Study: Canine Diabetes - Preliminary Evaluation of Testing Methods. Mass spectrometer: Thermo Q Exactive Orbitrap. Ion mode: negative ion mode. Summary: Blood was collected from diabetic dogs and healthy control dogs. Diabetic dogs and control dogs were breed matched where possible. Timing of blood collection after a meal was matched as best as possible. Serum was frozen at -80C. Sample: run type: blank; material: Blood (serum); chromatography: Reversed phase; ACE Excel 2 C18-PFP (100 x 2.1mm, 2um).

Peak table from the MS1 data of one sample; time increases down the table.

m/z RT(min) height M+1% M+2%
166.9243 10.17 1.6e5 - -
238.9316 10.17 4.7e4 - -
239.0922 10.18 3.1e4 - -
269.1394 10.19 4.1e4 - -
164.9570 10.20 9.9e4 - -
533.1300 10.20 4.6e4 34 -
215.1287 10.23 1.0e5 10 -
347.2437 10.23 2.0e5 22 4
140.0467 10.24 9.0e4 - -
181.0870 10.24 3.4e4 - -
226.9660 10.25 3.3e4 - -
159.1025 10.26 4.4e4 - -
213.1132 10.27 7.2e4 12 -
333.1457 10.27 3.1e4 23 -
154.8986 10.28 4.3e4 - -
175.9594 10.28 1.5e5 - -
155.0714 10.28 4.7e4 - -
281.0026 10.28 3.8e4 - -
245.0566 10.29 2.0e5 12 -
387.1173 10.29 9.8e4 18 -
180.0300 10.29 3.9e4 - -
264.0124 10.30 6.3e4 - -
310.9309 10.31 1.3e5 - -
146.9611 10.32 1.7e5 - -
92.9745 10.32 3.4e4 - -
225.1131 10.34 5.7e4 - -
104.9537 10.35 1.9e5 - -
98.0245 10.36 7.5e4 - -
138.0673 10.37 3.5e4 - -
375.1672 10.38 2.3e5 18 3
449.2757 10.38 1.5e5 24 -
439.2467 10.38 6.0e4 23 35
320.8863 10.38 4.5e4 - -
201.1133 10.40 3.3e4 - -
306.9193 10.41 3.1e4 - -
211.0975 10.41 8.0e4 11 -
110.0359 10.42 1.2e5 - -
91.0296 10.42 4.2e4 - -
213.1132 10.42 3.7e4 - -
378.9182 10.43 5.1e4 - -
285.1343 10.43 3.6e4 - -
237.1108 10.44 9.1e4 12 -
439.2469 10.47 1.8e5 27 33
517.2631 10.47 3.3e4 - -
287.1500 10.47 7.2e4 18 -
98.0245 10.47 6.9e4 - -
301.0718 10.51 9.5e4 17 -
329.2332 10.52 7.0e4 21 -
114.9897 10.53 6.9e4 - -
217.0635 10.53 4.9e4 20 -
180.0790 10.54 3.6e4 - -
310.1636 10.55 2.2e5 16 -
278.1528 10.55 8.0e4 14 34
372.1341 10.55 4.4e4 - -
300.1348 10.55 3.6e4 - -
173.1182 10.55 1.2e5 9 -
439.2468 10.59 2.0e5 26 33
210.0408 10.59 7.1e4 - -
403.1123 10.60 4.1e4 - -
136.9098 10.62 5.6e4 - -
258.9157 10.63 8.2e4 - -
169.0870 10.64 1.1e5 10 -
267.0873 10.65 5.1e4 18 -
144.9433 10.65 3.4e4 - -
188.9332 10.66 4.7e4 - -
174.0559 10.67 8.6e4 - -
393.0838 10.67 4.2e4 - -
128.9597 10.67 4.2e4 - -
218.0458 10.68 2.0e5 10 -
403.1122 10.68 1.8e5 20 -
190.0511 10.68 8.5e4 - -
357.1067 10.68 7.9e4 20 -
261.0516 10.68 5.4e4 - -
419.0772 10.68 3.6e4 - -
425.0942 10.68 3.4e4 26 -
141.0922 10.69 5.3e4 - -
329.2333 10.70 4.6e4 19 -
180.8996 10.70 1.1e5 - -
227.1289 10.73 7.1e4 13 -
225.1496 10.75 1.2e5 16 -
248.9603 10.81 1.8e5 - -
241.1445 10.81 3.6e4 - -
89.0240 10.83 8.8e4 - -
489.1038 10.83 5.1e4 21 -
169.0870 10.84 7.4e4 14 -
164.0841 10.86 3.4e4 - -
564.2934 10.87 5.6e4 40 -
98.9955 10.87 3.7e4 - -
336.1540 10.87 3.3e4 - -
229.0618 10.87 2.7e5 - -
326.1275 10.87 1.2e5 16 -
376.0695 10.87 1.1e5 - -
401.1328 10.87 1.1e5 19 -
170.8709 10.87 9.1e4 - -
314.1838 10.87 6.7e4 - -
434.1016 10.87 6.5e4 - -
356.0860 10.87 5.8e4 - -
369.1218 10.87 4.8e4 - -
155.8609 10.87 4.6e4 - -
496.0723 10.87 3.1e4 - -
